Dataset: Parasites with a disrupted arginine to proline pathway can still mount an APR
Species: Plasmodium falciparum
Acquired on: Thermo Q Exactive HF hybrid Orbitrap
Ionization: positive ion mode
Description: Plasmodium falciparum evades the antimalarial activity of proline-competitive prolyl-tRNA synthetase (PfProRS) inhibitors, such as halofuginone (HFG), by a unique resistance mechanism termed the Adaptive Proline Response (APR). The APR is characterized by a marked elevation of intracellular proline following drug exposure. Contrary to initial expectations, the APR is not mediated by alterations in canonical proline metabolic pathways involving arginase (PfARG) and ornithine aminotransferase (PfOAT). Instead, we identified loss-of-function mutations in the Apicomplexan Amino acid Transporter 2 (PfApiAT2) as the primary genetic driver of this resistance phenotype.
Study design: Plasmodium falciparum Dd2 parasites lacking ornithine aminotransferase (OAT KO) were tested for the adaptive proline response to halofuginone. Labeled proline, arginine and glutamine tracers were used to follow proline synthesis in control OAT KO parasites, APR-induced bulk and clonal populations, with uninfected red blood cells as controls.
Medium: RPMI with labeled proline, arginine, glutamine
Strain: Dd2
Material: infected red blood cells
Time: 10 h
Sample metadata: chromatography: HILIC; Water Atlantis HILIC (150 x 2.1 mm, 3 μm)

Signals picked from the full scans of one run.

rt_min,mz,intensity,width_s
6.94,173.130,4.4e6,3
6.96,198.185,4.6e6,4
6.98,250.180,6.2e6,4
6.99,214.089,2.1e7,3
7.02,186.221,6.7e6,11
7.03,182.081,9.8e6,2
7.05,198.185,4.3e6,3
7.06,622.443,6.1e6,4
7.08,198.185,4.0e6,4
7.09,152.107,4.3e6,3
7.10,214.089,2.2e7,5
7.14,132.102,1.4e7,1
7.16,86.096,7.3e6,2
7.17,785.651,9.9e6,4
7.17,86.096,1.0e7,1
7.18,86.096,1.1e7,1
7.18,132.102,4.3e7,4
7.18,86.096,1.2e7,2
7.18,787.667,8.3e6,5
7.20,214.089,2.0e7,6
7.21,198.185,3.8e6,3
7.22,150.058,5.2e6,1
7.23,186.221,6.2e6,3
7.24,150.058,9.3e6,1
7.25,150.058,1.1e7,2
7.25,186.221,6.3e6,2
7.26,214.089,2.2e7,2
7.27,86.096,1.0e7,1
7.28,86.096,1.1e7,1
7.28,731.605,1.0e7,4
7.29,132.102,4.3e7,1
7.29,214.089,1.9e7,3
7.29,86.096,1.8e7,1
7.30,132.102,5.7e7,2
7.30,729.589,6.6e6,4
7.31,186.222,5.4e6,3
7.32,132.102,5.4e7,2
7.32,86.096,2.1e7,1
7.33,86.096,1.4e7,1
7.33,184.073,3.9e6,2
7.34,186.222,4.4e6,2
7.35,86.096,8.3e6,1
7.35,184.073,5.4e6,3
7.35,703.573,1.2e8,4
7.38,132.102,7.4e6,1
7.38,701.558,1.3e7,4
7.39,725.555,1.1e7,8
7.39,689.558,6.8e6,3
7.40,198.185,3.9e6,5
7.41,186.222,5.2e6,5
7.41,247.144,3.9e6,3
7.42,675.542,5.2e6,3
7.42,90.977,2.3e7,1
7.43,226.951,1.1e8,1
7.43,158.964,2.5e7,1
7.43,236.164,5.8e6,2
7.43,90.977,3.8e7,1
7.44,90.976,7.7e7,1
7.44,697.524,4.9e6,3
7.44,227.954,8.6e6,1
7.47,90.977,1.1e8,1
7.47,363.929,3.9e6,7
7.48,226.951,3.7e8,8
7.48,158.964,8.4e7,8
7.48,430.913,7.1e7,7
7.48,498.900,4.1e7,7
7.48,294.938,2.7e7,8
7.48,770.849,1.4e7,6
7.48,736.856,4.1e6,5
7.48,634.875,2.0e7,7
7.48,702.862,1.7e7,6
7.49,90.976,1.1e8,3
7.49,362.925,6.7e7,8
7.50,566.887,2.7e7,7
7.50,90.976,1.1e8,1
7.50,431.916,5.0e6,7
7.51,90.976,1.0e8,2
7.52,90.976,1.0e8,2
7.56,90.976,6.5e7,1
7.57,90.976,5.5e7,1
7.58,227.954,4.0e6,1
7.59,90.977,3.7e7,1
7.61,90.976,4.1e7,3
7.61,186.221,6.7e6,7
7.61,118.086,4.9e6,4
7.63,170.100,5.1e6,2
7.64,126.137,9.9e6,1
7.65,90.976,2.9e7,2
7.65,126.136,8.9e6,1
7.67,90.977,2.3e7,1
7.67,164.930,5.7e6,1
7.68,90.977,2.2e7,2
7.68,158.964,1.3e7,1
7.68,222.149,1.1e7,3
7.70,142.948,1.1e7,2
7.71,90.977,1.7e7,2
7.71,104.107,5.0e6,3
7.72,232.917,6.2e6,4
7.72,164.930,1.7e7,4
7.72,142.948,1.5e7,2
7.73,90.976,1.4e7,1
7.74,198.185,4.0e6,7
7.74,90.976,1.2e7,1
7.75,242.925,1.1e7,2
7.75,180.904,6.1e6,2
7.77,258.899,1.2e7,3
7.77,196.878,5.8e6,2
7.78,122.925,7.9e7,1
7.78,206.886,2.7e7,1
7.78,212.852,9.0e6,1
7.78,174.896,4.3e6,1
7.78,426.821,4.0e6,8
7.78,122.925,9.6e7,1
7.79,274.873,3.0e7,2
7.79,190.912,1.0e7,9
7.79,442.795,6.3e6,6
7.79,526.757,5.1e6,6
7.79,290.846,4.8e7,2
7.79,206.886,4.1e7,1
7.79,358.834,6.4e6,7
7.80,122.925,1.1e8,1
7.81,122.925,1.1e8,5
7.81,290.847,5.3e7,3
7.81,206.886,4.1e7,2
7.81,274.873,2.9e7,6
7.81,292.845,1.5e7,5
7.81,212.852,7.8e6,2
7.81,458.769,6.8e6,4
7.81,374.808,3.9e6,4
7.81,542.731,5.6e6,4
7.82,562.326,1.1e7,4
7.82,148.060,1.5e7,2
7.82,345.889,5.4e6,3
7.83,124.923,1.4e7,4
7.83,104.107,1.3e7,2
7.83,261.928,9.4e6,3
7.83,223.972,1.3e7,3
7.83,524.371,6.3e6,4
7.83,245.954,5.1e6,4
7.83,329.915,4.5e6,3
7.84,104.107,1.4e7,1
7.84,207.998,4.3e6,4
7.84,124.923,1.2e7,2
7.86,104.107,1.3e7,5
7.86,212.852,4.9e6,3
7.88,122.925,5.2e7,2
7.90,124.923,5.5e6,4
7.91,122.925,3.5e7,2
7.91,150.112,9.3e6,4
7.91,188.068,5.1e6,3
7.94,104.107,1.1e7,1
7.94,534.295,7.3e6,4
7.95,104.107,1.1e7,3
7.95,496.339,9.7e6,4
7.98,122.925,1.6e7,2
7.99,198.185,3.8e6,2
8.01,122.925,1.2e7,1
8.02,122.925,1.3e7,4
8.06,239.106,4.4e7,1
8.07,122.925,6.6e6,2
8.08,132.065,6.3e6,1
8.10,315.017,2.6e7,6
8.10,279.059,9.3e6,4
8.10,132.065,8.6e6,2
8.11,283.069,6.4e6,5
8.12,239.105,3.5e8,4
8.12,277.061,1.4e8,4
8.12,261.087,5.7e7,4
8.12,299.043,2.2e7,5
8.12,477.204,1.2e7,3
8.12,515.160,8.6e6,3
8.12,499.186,5.4e6,3
8.12,133.061,8.0e6,4
8.14,198.185,4.2e6,4
8.18,247.166,7.1e6,2
8.18,198.185,4.6e6,2
8.21,147.076,6.2e6,1
8.22,135.067,6.6e6,1
8.22,130.050,4.2e6,1
8.22,152.093,2.0e7,1
8.24,228.005,4.9e6,5
8.24,147.076,1.7e7,2
8.24,135.067,1.4e7,4
8.24,174.075,4.8e6,2
8.24,212.031,4.5e6,4
8.25,130.050,7.9e6,3
8.25,124.087,6.5e6,3
8.26,152.093,3.4e7,2
8.26,117.068,6.3e6,1
8.26,174.075,4.7e6,2
8.27,124.087,7.4e6,2
8.27,116.071,4.2e6,1
8.27,247.166,5.1e7,5
8.28,117.068,3.7e7,2
8.28,198.185,4.3e6,2
8.29,117.068,5.1e7,1
8.29,116.071,9.4e6,1
8.29,203.139,9.0e6,1
8.30,117.068,6.1e7,1
8.30,116.071,1.1e7,3
8.30,124.087,7.3e6,1
8.31,117.068,6.0e7,3
8.32,203.139,2.0e7,3
8.36,124.087,8.3e6,4
8.36,247.166,6.0e7,7
8.36,186.222,9.4e6,37
8.38,124.087,8.0e6,4
8.38,117.068,7.4e6,2
8.38,198.185,4.7e6,9
8.41,104.107,5.6e7,1
8.44,104.107,2.5e8,2
8.45,104.107,3.2e8,3
8.47,105.110,2.4e7,2
8.47,104.107,4.2e8,2
8.47,104.107,3.9e8,1
8.47,132.077,1.9e7,1
8.49,104.107,3.2e8,2
8.50,132.077,1.1e8,1
8.52,198.185,4.5e6,6
8.52,132.077,2.3e8,3
8.52,170.032,3.5e7,3
8.52,154.059,1.5e7,4
8.52,263.146,6.3e6,3
8.52,136.048,6.1e6,3
8.53,285.127,7.3e6,3
8.54,160.133,1.0e8,4
8.54,170.032,3.4e7,2
8.56,104.107,6.8e7,2
8.57,132.077,9.1e7,1
8.58,132.077,5.7e7,2
8.58,104.107,3.2e7,4
8.60,198.053,1.8e7,2
8.61,160.097,1.6e7,8
8.62,198.185,4.7e6,1
8.64,132.077,1.5e7,6
8.67,104.107,1.5e7,2
8.68,198.185,4.9e6,8
8.68,104.107,1.3e7,1
8.69,198.053,1.3e7,3
8.72,132.077,7.2e6,1
8.73,104.107,1.0e7,2
8.77,132.077,5.7e6,3
8.82,186.222,1.0e7,26
8.82,151.035,3.9e6,4
8.83,196.170,3.8e6,29
8.85,198.185,5.3e6,11
8.86,204.123,1.1e8,4
8.88,146.117,6.0e6,1
8.89,146.117,2.4e7,1
8.89,262.164,7.0e6,4
8.91,147.121,5.9e6,1
8.92,125.986,4.8e6,1
8.93,146.117,1.7e8,2
8.94,146.117,1.9e8,3
8.96,198.185,5.1e6,6
8.97,125.986,9.3e6,1
9.00,125.986,9.8e6,2
9.00,162.112,2.6e7,4
9.00,118.086,7.6e6,1
9.01,188.128,6.3e6,3
9.01,125.986,1.0e7,2
9.02,118.086,1.1e7,2
9.03,118.086,9.2e6,1
9.05,198.185,5.1e6,7
9.05,167.013,6.1e6,14
9.05,125.986,1.0e7,1
9.06,118.086,1.3e7,1
9.06,125.986,1.1e7,2
9.08,131.118,1.9e7,1
9.09,118.086,2.3e7,2
9.10,131.118,2.6e7,4
9.11,118.086,7.1e7,2
9.12,156.042,9.8e6,2
9.15,118.086,3.4e8,2
9.15,156.042,1.7e7,2
9.16,257.147,9.7e6,3
9.16,140.068,9.1e6,4
9.16,118.086,3.4e8,3
9.18,214.089,3.8e7,119
9.19,125.986,9.7e6,1
9.19,146.117,4.5e6,1
9.20,118.086,2.1e8,2
9.22,198.185,5.1e6,5
9.22,125.986,9.1e6,3
9.23,118.086,9.8e7,2
9.24,125.986,8.2e6,1
9.25,118.086,4.5e7,2
9.26,125.986,7.8e6,2
9.27,125.986,7.8e6,2
9.29,118.086,3.0e7,2
9.32,118.086,2.1e7,3
9.33,294.198,4.4e6,6
9.33,144.102,6.4e6,1
9.34,177.119,1.0e8,2
9.34,198.185,5.3e6,8
9.35,118.086,1.5e7,2
9.36,175.119,3.9e6,3
9.36,177.119,1.3e8,2
9.36,144.102,9.1e7,2
9.36,198.185,5.3e6,4
9.36,353.231,4.1e6,4
9.37,100.076,3.9e6,4
9.37,125.986,5.8e6,2
9.39,118.086,1.3e7,3
9.41,186.222,1.1e7,36
9.41,320.213,1.0e7,4
9.41,144.102,1.6e8,3
9.42,125.986,5.1e6,1
9.43,144.102,1.2e8,2
9.43,118.086,9.1e6,1
9.44,118.086,9.8e6,4
9.44,198.185,5.2e6,3
9.45,135.097,1.1e7,1
9.46,144.102,4.7e7,2
9.46,118.071,9.8e6,2
9.47,156.077,1.0e7,5
9.47,118.071,1.2e7,1
9.48,144.102,2.3e7,1
9.48,135.098,2.0e7,1
9.48,117.087,4.7e6,3
9.48,125.986,4.3e6,3
9.49,135.097,2.0e7,3
9.49,118.071,1.4e7,4
9.49,144.102,1.9e7,3
9.53,196.170,3.9e6,9
9.54,198.185,5.5e6,6
9.54,135.097,1.2e7,3
9.54,118.086,5.8e6,1
9.55,118.071,6.4e6,2
9.55,100.076,3.9e6,3
9.56,147.113,8.2e6,1
9.56,125.986,4.1e6,2
9.58,135.098,9.8e6,2
9.58,118.071,6.9e6,2
9.59,177.119,2.8e7,4
9.59,147.113,1.8e7,2
9.59,198.185,5.3e6,8
9.59,130.086,5.1e6,3
9.59,118.071,6.2e6,2
9.59,125.986,3.9e6,4
9.60,118.086,4.6e6,2
9.61,147.113,1.5e7,3
9.65,229.154,2.7e7,4
9.78,144.102,9.7e6,4
9.81,122.071,4.0e6,1
9.83,265.111,3.2e7,5
9.83,122.071,5.3e6,3
9.85,186.221,1.1e7,12
9.86,122.071,4.3e6,3
9.87,198.185,5.3e6,11
9.99,186.222,1.1e7,9
9.99,198.185,5.3e6,19
10.28,241.154,1.8e7,23
10.28,186.222,1.1e7,18
10.37,186.222,1.1e7,3
10.37,198.185,5.4e6,12
10.37,196.170,4.0e6,30
10.42,241.154,1.7e7,3
10.44,241.154,1.6e7,13
10.44,229.154,1.4e7,5
10.46,214.089,3.6e7,63
10.49,100.075,3.8e6,2
10.50,198.124,1.2e7,4
10.51,198.185,5.3e6,9
10.63,258.110,3.0e7,5
10.63,280.091,4.2e6,3
10.65,198.185,5.3e6,7
10.71,186.222,1.1e7,33
10.71,198.185,5.2e6,12
10.94,198.185,5.5e6,5
10.94,196.169,3.9e6,8
11.00,246.181,3.8e6,5
11.02,198.185,5.3e6,3
11.10,198.185,5.2e6,4
11.10,196.170,3.8e6,7
11.11,100.076,3.8e6,2
11.15,242.642,1.6e7,7
11.30,198.185,5.2e6,2
11.35,186.222,1.1e7,26
11.37,189.160,8.6e6,2
11.42,189.160,1.8e7,5
11.42,198.185,5.4e6,8
11.45,198.185,5.4e6,3
11.45,196.170,3.8e6,8
11.53,198.185,5.1e6,8
11.55,179.630,5.0e6,1
11.58,179.630,1.3e7,2
11.60,357.249,2.9e7,6
11.60,179.128,6.8e7,5
11.67,186.222,1.3e7,23
11.67,198.185,5.3e6,5
11.82,198.185,5.2e6,12
11.85,369.249,4.6e6,7
11.86,185.128,1.0e7,7
11.91,186.221,1.1e7,10
12.12,198.185,5.3e6,12
12.26,196.170,3.9e6,32
12.33,186.222,1.2e7,47
12.47,198.185,5.4e6,29
12.52,214.089,4.5e7,106
